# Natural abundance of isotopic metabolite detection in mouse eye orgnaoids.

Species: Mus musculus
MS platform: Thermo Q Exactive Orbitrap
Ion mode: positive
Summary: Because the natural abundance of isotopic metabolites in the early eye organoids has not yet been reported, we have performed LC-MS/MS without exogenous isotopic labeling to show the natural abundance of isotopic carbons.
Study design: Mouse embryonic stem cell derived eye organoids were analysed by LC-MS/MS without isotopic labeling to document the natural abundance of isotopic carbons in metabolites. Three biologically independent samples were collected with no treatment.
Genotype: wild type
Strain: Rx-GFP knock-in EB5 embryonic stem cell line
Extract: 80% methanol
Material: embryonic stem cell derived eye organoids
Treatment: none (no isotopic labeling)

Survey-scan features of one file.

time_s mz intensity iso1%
1074 164.0667 1.8e5 -
1074 165.0579 1.7e5 -
1074 204.2200 1.6e5 -
1074 260.2434 1.2e5 -
1074 485.3070 1.1e5 -
1074 267.0588 1.1e5 -
1074 383.2949 1.1e5 -
1074 309.0591 9.0e4 -
1076 175.1436 7.2e5 -
1076 165.0447 1.7e5 -
1076 156.1122 8.5e4 -
1076 98.0600 8.3e4 -
1079 123.0598 1.0e5 -
1081 116.0748 9.1e4 -
1081 181.0968 7.3e4 -
1081 165.0007 7.1e4 -
1082 123.0843 1.1e5 -
1084 269.1621 4.3e5 -
1084 184.0565 3.8e5 -
1084 132.0967 2.1e5 -
1084 165.0433 1.9e5 -
1084 133.0990 7.9e4 -
1086 222.6553 1.2e5 -
1086 115.0502 1.1e5 -
1086 171.1223 9.3e4 -
1086 143.1452 6.8e4 -
1087 165.0448 1.9e5 -
1089 225.1697 9.0e4 -
1089 186.1774 8.5e4 -
1089 172.1710 8.2e4 -
1089 74.0785 8.1e4 -
1089 184.1530 8.1e4 -
1092 114.0702 9.8e4 -
1092 118.0904 9.0e4 -
1094 165.0436 2.1e5 -
1094 140.1432 8.1e4 -
1094 266.0520 7.5e4 -
1096 208.1415 1.1e5 -
1097 279.6767 1.1e5 -
1097 308.0632 1.0e5 -
